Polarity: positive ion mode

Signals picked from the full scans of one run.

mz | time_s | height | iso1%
258.889 | 6 | 1.0e1 | -
145.932 | 7 | 2.2e1 | -
241.892 | 7 | 1.9e1 | -
115.965 | 7 | 1.2e1 | -
102.093 | 8 | 1.1e1 | -
135.950 | 8 | 1.3e1 | -
118.945 | 9 | 1.9e1 | -
139.966 | 9 | 1.2e1 | -
163.944 | 10 | 1.2e1 | -
186.957 | 11 | 3.7e1 | -
142.964 | 11 | 1.5e1 | -
112.957 | 11 | 1.3e1 | -
241.886 | 12 | 2.2e1 | -
145.933 | 13 | 2.8e1 | -
111.024 | 13 | 1.2e1 | -
114.966 | 13 | 1.2e1 | -
241.890 | 16 | 1.4e1 | -
139.967 | 16 | 1.3e1 | -
118.944 | 17 | 1.4e1 | -
258.887 | 19 | 1.5e1 | -
145.939 | 20 | 3.8e1 | -
163.944 | 20 | 1.0e1 | -
139.968 | 20 | 1.1e1 | -
159.968 | 21 | 1.0e1 | -
143.962 | 21 | 3.8e1 | -
128.955 | 22 | 4.6e1 | -
112.957 | 22 | 1.1e1 | -
114.975 | 23 | 1.3e1 | -
135.948 | 24 | 2.2e1 | -
186.959 | 26 | 2.8e1 | -
142.965 | 26 | 1.8e1 | -
115.969 | 30 | 1.0e1 | -
163.940 | 30 | 9.1e0 | -
111.030 | 31 | 1.2e1 | -
117.935 | 32 | 2.6e1 | -
139.967 | 32 | 1.3e1 | -
145.933 | 32 | 3.7e1 | -
107.953 | 32 | 1.4e1 | -
143.962 | 33 | 2.9e1 | -
114.969 | 33 | 1.7e1 | -
118.946 | 34 | 1.5e1 | -
158.002 | 34 | 1.0e1 | -
128.952 | 36 | 4.8e1 | -
142.961 | 38 | 1.1e1 | -
163.943 | 38 | 1.1e1 | -
186.960 | 39 | 3.1e1 | -
112.959 | 39 | 1.3e1 | -
118.943 | 40 | 1.4e1 | -
303.884 | 40 | 9.1e0 | -
135.949 | 40 | 1.4e1 | -
146.165 | 41 | 3.5e1 | -
227.993 | 42 | 1.3e1 | -
557.855 | 42 | 5.1e1 | -
100.026 | 42 | 5.0e1 | -
612.887 | 42 | 4.7e1 | -
475.774 | 42 | 3.9e1 | -
116.987 | 42 | 3.0e1 | -
226.988 | 42 | 3.0e1 | -
367.883 | 42 | 2.8e1 | -
588.800 | 42 | 2.1e1 | -
185.969 | 42 | 2.0e1 | -
327.897 | 43 | 4.5e1 | -
133.002 | 43 | 4.1e1 | -
525.908 | 43 | 3.9e1 | -
105.004 | 43 | 3.8e1 | -
145.944 | 43 | 3.4e1 | -
482.862 | 43 | 3.3e1 | -
498.902 | 43 | 2.6e1 | -
756.847 | 43 | 2.4e1 | -
153.037 | 43 | 1.9e1 | -
454.895 | 43 | 1.9e1 | -
215.916 | 43 | 4.7e1 | -
123.041 | 43 | 2.8e1 | -
115.992 | 43 | 2.7e1 | -
203.920 | 43 | 2.3e1 | -
451.909 | 43 | 2.0e1 | -
358.849 | 43 | 1.9e1 | -
328.896 | 43 | 1.8e1 | -
512.811 | 43 | 1.7e1 | -
102.022 | 43 | 1.7e1 | -
153.949 | 43 | 1.3e1 | -
232.927 | 44 | 4.6e1 | -
256.941 | 44 | 4.6e1 | -
130.018 | 44 | 1.9e1 | -
267.936 | 44 | 2.9e1 | -
101.028 | 44 | 1.3e1 | -
1283.402 | 47 | 5.0e1 | -
989.544 | 47 | 4.3e1 | -
1538.288 | 47 | 4.8e1 | -
1459.311 | 47 | 4.3e1 | -
1342.366 | 48 | 4.9e1 | -
1453.309 | 48 | 3.5e1 | -
1360.388 | 48 | 4.3e1 | -
120.068 | 51 | 4.7e1 | -
177.062 | 52 | 4.4e1 | -
118.087 | 52 | 4.6e1 | -
502.816 | 52 | 2.8e1 | -
222.985 | 52 | 2.0e1 | -
203.056 | 53 | 3.9e1 | -
305.975 | 53 | 1.5e1 | -
130.972 | 53 | 1.2e1 | -
111.030 | 53 | 1.2e1 | -
252.980 | 53 | 2.6e1 | -
202.958 | 53 | 1.8e1 | -
114.974 | 53 | 1.5e1 | -
159.053 | 54 | 3.4e1 | -
277.033 | 54 | 2.7e1 | -
115.039 | 56 | 3.6e1 | -
189.042 | 56 | 2.1e1 | -
109.029 | 57 | 5.0e1 | -
503.208 | 57 | 4.3e1 | -
1570.486 | 57 | 3.8e1 | -
1739.541 | 57 | 3.4e1 | -
475.176 | 57 | 3.1e1 | -
1125.313 | 57 | 2.8e1 | -
448.169 | 57 | 4.2e1 | -
360.150 | 57 | 2.9e1 | -
385.087 | 57 | 2.7e1 | -
1038.318 | 57 | 2.3e1 | -
294.007 | 58 | 3.8e1 | -
133.063 | 58 | 3.7e1 | -
337.090 | 58 | 3.6e1 | -
673.178 | 58 | 3.0e1 | -
370.076 | 58 | 3.0e1 | -
120.065 | 58 | 1.8e1 | -
797.132 | 58 | 4.8e1 | -
838.144 | 58 | 2.9e1 | 83
354.104 | 58 | 2.3e1 | -
553.066 | 59 | 2.9e1 | -
805.172 | 59 | 2.4e1 | -
433.018 | 59 | 2.3e1 | -
531.065 | 59 | 4.9e1 | -
265.016 | 59 | 3.1e1 | -
494.013 | 59 | 2.7e1 | -
293.058 | 59 | 2.0e1 | -
279.057 | 59 | 1.6e1 | -
495.017 | 60 | 4.3e1 | -
210.946 | 60 | 2.5e1 | -
591.009 | 60 | 2.0e1 | -
897.084 | 60 | 1.8e1 | -
499.111 | 60 | 3.3e1 | -
455.009 | 60 | 2.6e1 | -
460.208 | 61 | 4.5e1 | 25
368.011 | 62 | 1.9e1 | -
501.025 | 62 | 1.7e1 | -
322.970 | 63 | 2.5e1 | -
159.946 | 63 | 1.3e1 | -
230.995 | 64 | 2.6e1 | -
128.956 | 65 | 1.3e1 | -
277.026 | 65 | 4.7e1 | -
159.953 | 65 | 1.7e1 | -
143.034 | 65 | 1.0e1 | -
533.075 | 66 | 1.3e1 | -
337.087 | 66 | 1.1e1 | -
348.075 | 66 | 3.7e1 | -
205.954 | 66 | 3.6e1 | -
543.133 | 66 | 3.2e1 | -
324.016 | 66 | 2.3e1 | -
285.913 | 66 | 1.1e1 | -
157.011 | 67 | 3.0e1 | -
231.972 | 67 | 3.2e1 | -
368.002 | 67 | 1.6e1 | -
393.987 | 68 | 2.3e1 | -
129.024 | 68 | 1.1e1 | -
382.083 | 69 | 4.8e1 | -
363.000 | 70 | 3.1e1 | -
130.969 | 71 | 3.0e1 | -
397.031 | 71 | 1.0e1 | -
264.018 | 72 | 9.2e0 | -
113.966 | 73 | 2.8e1 | -
139.028 | 73 | 1.0e1 | -
141.963 | 74 | 4.3e1 | -
277.110 | 75 | 4.7e1 | -
260.976 | 75 | 9.6e0 | -
396.037 | 76 | 2.7e1 | -
157.016 | 76 | 1.9e1 | -
143.965 | 76 | 1.6e1 | -
152.057 | 77 | 2.9e1 | -
460.204 | 77 | 1.4e1 | -
495.018 | 77 | 1.1e1 | -
104.106 | 78 | 2.8e1 | -
115.040 | 79 | 1.5e1 | -
136.062 | 79 | 4.4e1 | -
161.094 | 80 | 4.5e1 | -
158.963 | 80 | 4.1e1 | -
202.955 | 82 | 1.4e1 | -
114.971 | 82 | 1.1e1 | -
141.961 | 82 | 4.7e1 | -
113.022 | 83 | 2.2e1 | -
261.058 | 83 | 2.6e1 | -
141.020 | 83 | 2.2e1 | -
123.006 | 83 | 1.1e1 | -
222.066 | 84 | 1.7e1 | -
464.992 | 84 | 1.5e1 | -
361.968 | 84 | 1.1e1 | -
465.977 | 85 | 2.7e1 | -
246.979 | 85 | 1.3e1 | -
448.961 | 86 | 1.4e1 | -
433.966 | 86 | 1.4e1 | -
104.054 | 86 | 3.4e1 | -
189.045 | 86 | 1.3e1 | -
277.038 | 87 | 2.1e1 | -
286.973 | 87 | 1.1e1 | -
139.022 | 87 | 1.0e1 | -
141.963 | 87 | 4.5e1 | -
113.967 | 88 | 2.3e1 | -
431.964 | 88 | 2.2e1 | -
104.109 | 88 | 1.8e1 | -
465.975 | 88 | 3.5e1 | -
212.948 | 88 | 1.9e1 | -
213.957 | 88 | 1.5e1 | -
257.949 | 89 | 2.7e1 | -
338.181 | 89 | 1.9e1 | -
123.010 | 89 | 3.2e1 | -
247.131 | 90 | 3.8e1 | -
673.184 | 90 | 3.2e1 | -
189.124 | 90 | 2.5e1 | -
695.916 | 90 | 1.6e1 | -
514.135 | 90 | 1.5e1 | -
409.018 | 90 | 4.0e1 | -
147.029 | 90 | 3.6e1 | -
406.144 | 90 | 3.4e1 | -
140.003 | 90 | 2.1e1 | -
433.981 | 90 | 1.9e1 | -
444.973 | 90 | 1.8e1 | -
148.063 | 90 | 1.8e1 | -
589.080 | 90 | 1.4e1 | -
492.905 | 90 | 1.4e1 | -
147.079 | 90 | 1.2e1 | -
675.191 | 90 | 1.0e1 | -
391.986 | 91 | 4.1e1 | -
201.958 | 91 | 3.8e1 | -
683.927 | 91 | 2.9e1 | -
435.982 | 91 | 2.1e1 | -
588.063 | 91 | 1.2e1 | -
147.034 | 91 | 3.9e1 | -
263.957 | 92 | 3.0e1 | -
188.092 | 92 | 2.0e1 | -
643.176 | 92 | 1.7e1 | -
175.114 | 92 | 1.2e1 | -
346.125 | 93 | 1.9e1 | -
114.970 | 93 | 1.5e1 | -
117.941 | 94 | 1.3e1 | -
256.129 | 95 | 3.0e1 | -
275.892 | 95 | 9.1e0 | -
148.059 | 96 | 1.2e1 | -
130.051 | 96 | 4.1e1 | 12
215.017 | 97 | 1.1e1 | -
135.945 | 98 | 1.0e1 | -
130.968 | 98 | 3.9e1 | -
261.065 | 98 | 2.1e1 | -
211.964 | 98 | 1.8e1 | -
170.086 | 98 | 1.1e1 | -
228.969 | 99 | 4.8e1 | -
143.960 | 99 | 2.2e1 | -
117.936 | 99 | 1.2e1 | -
365.105 | 100 | 1.2e1 | -
145.933 | 100 | 1.9e1 | -
348.076 | 101 | 9.1e0 | -
322.088 | 102 | 4.3e1 | -
297.089 | 102 | 9.1e0 | -
229.034 | 103 | 1.2e1 | -
305.967 | 104 | 1.6e1 | -
381.078 | 104 | 9.1e0 | -
186.963 | 105 | 2.2e1 | -
121.066 | 105 | 1.5e1 | -
115.968 | 105 | 1.1e1 | -
135.950 | 105 | 1.0e1 | -
166.064 | 105 | 2.3e1 | -
182.082 | 105 | 1.6e1 | -
147.050 | 105 | 9.1e0 | -
643.167 | 106 | 2.2e1 | -
117.938 | 106 | 2.0e1 | -
101.042 | 107 | 1.1e1 | -
121.071 | 107 | 1.0e1 | -
281.053 | 107 | 1.0e1 | -
148.063 | 108 | 9.1e0 | -
323.089 | 109 | 3.7e1 | -
361.004 | 109 | 1.0e1 | -
130.050 | 110 | 4.8e1 | -
323.083 | 110 | 4.3e1 | -
644.186 | 110 | 2.6e1 | -
313.574 | 110 | 2.0e1 | -
290.570 | 110 | 1.7e1 | -
538.129 | 110 | 2.3e1 | -
385.085 | 110 | 2.3e1 | -
102.130 | 110 | 1.0e1 | -
635.206 | 111 | 2.0e1 | -
111.026 | 111 | 1.5e1 | -
186.959 | 112 | 2.0e1 | -
184.986 | 112 | 1.1e1 | -
112.963 | 112 | 1.0e1 | -
229.157 | 113 | 3.7e1 | -
615.161 | 113 | 3.6e1 | -
360.994 | 113 | 1.5e1 | -
275.565 | 114 | 1.6e1 | -
334.036 | 114 | 1.5e1 | -
167.059 | 114 | 1.2e1 | -
269.565 | 114 | 9.1e0 | -
290.981 | 114 | 4.5e1 | 26
152.058 | 114 | 4.3e1 | -
614.154 | 114 | 4.2e1 | -
269.162 | 114 | 4.1e1 | -
213.982 | 114 | 3.7e1 | -
538.123 | 114 | 3.2e1 | -
298.565 | 115 | 1.9e1 | -
219.139 | 115 | 1.4e1 | -
247.132 | 115 | 2.5e1 | -
159.031 | 115 | 1.9e1 | -
102.091 | 115 | 9.1e0 | -
143.964 | 116 | 1.4e1 | -
205.038 | 117 | 4.1e1 | -
170.048 | 117 | 3.0e1 | -
112.960 | 117 | 1.4e1 | -
169.015 | 118 | 3.4e1 | -
260.165 | 119 | 2.9e1 | -
260.160 | 119 | 2.6e1 | -
270.110 | 120 | 4.8e1 | -
241.158 | 120 | 2.7e1 | -
186.958 | 120 | 2.4e1 | -
145.932 | 120 | 1.5e1 | -
241.892 | 120 | 9.1e0 | -
219.129 | 120 | 2.5e1 | -
114.971 | 120 | 1.0e1 | -
115.966 | 121 | 1.5e1 | -
702.133 | 122 | 2.0e1 | -
156.969 | 122 | 1.2e1 | -
671.215 | 122 | 1.0e1 | -
116.071 | 123 | 1.2e1 | -
133.107 | 123 | 4.1e1 | -
370.167 | 123 | 1.7e1 | -
111.981 | 125 | 1.0e1 | -
229.153 | 125 | 2.0e1 | -
128.953 | 126 | 4.7e1 | -
100.510 | 128 | 9.1e0 | -
171.030 | 128 | 4.2e1 | -
334.164 | 128 | 3.3e1 | -
184.063 | 128 | 2.5e1 | -
145.930 | 128 | 1.3e1 | -
355.072 | 128 | 1.1e1 | -
275.111 | 129 | 1.6e1 | -
201.956 | 130 | 9.6e0 | -
384.020 | 131 | 2.2e1 | -
203.135 | 131 | 1.2e1 | -
241.155 | 131 | 1.1e1 | -
159.966 | 131 | 1.0e1 | -
114.971 | 131 | 1.6e1 | -
117.940 | 131 | 1.0e1 | -
158.004 | 131 | 9.1e0 | -
186.961 | 132 | 3.4e1 | -
117.936 | 132 | 1.3e1 | -
568.134 | 133 | 3.0e1 | -
150.056 | 135 | 2.2e1 | -
145.933 | 135 | 2.1e1 | -
399.127 | 135 | 1.2e1 | -
412.042 | 136 | 9.1e0 | -
139.021 | 139 | 1.4e1 | -
111.021 | 140 | 2.1e1 | -
145.929 | 141 | 2.1e1 | -
112.958 | 141 | 1.2e1 | -
314.191 | 143 | 1.0e1 | -
303.891 | 144 | 9.1e0 | -
162.026 | 145 | 9.8e0 | -
182.962 | 146 | 1.1e1 | -
145.932 | 147 | 1.8e1 | -
141.959 | 148 | 4.5e1 | -
186.959 | 148 | 3.4e1 | -
454.185 | 148 | 9.1e0 | -
139.026 | 150 | 1.5e1 | -
156.966 | 150 | 1.1e1 | -
143.961 | 151 | 1.0e1 | -
115.966 | 152 | 1.5e1 | -
279.104 | 152 | 2.4e1 | -
158.008 | 153 | 1.0e1 | -
131.050 | 154 | 3.5e1 | -
103.055 | 154 | 1.7e1 | -
112.016 | 156 | 1.4e1 | -
154.996 | 156 | 1.3e1 | -
745.376 | 157 | 9.1e0 | -
344.087 | 157 | 1.2e1 | -
311.125 | 158 | 1.8e1 | -
145.936 | 158 | 1.7e1 | -
115.963 | 158 | 1.8e1 | -
100.509 | 159 | 1.0e1 | -
112.952 | 159 | 1.0e1 | -
308.093 | 160 | 2.5e1 | -
385.107 | 160 | 1.3e1 | -
171.992 | 160 | 1.0e1 | -
370.003 | 161 | 4.4e1 | -
217.106 | 161 | 3.1e1 | -
155.035 | 161 | 1.8e1 | -
130.013 | 162 | 1.0e1 | -
242.102 | 164 | 3.0e1 | -
422.164 | 164 | 2.2e1 | -
114.973 | 164 | 1.7e1 | -
404.149 | 164 | 4.7e1 | -
102.093 | 164 | 9.1e0 | -
173.132 | 165 | 1.4e1 | -
100.508 | 165 | 1.1e1 | -
112.018 | 165 | 1.3e1 | -
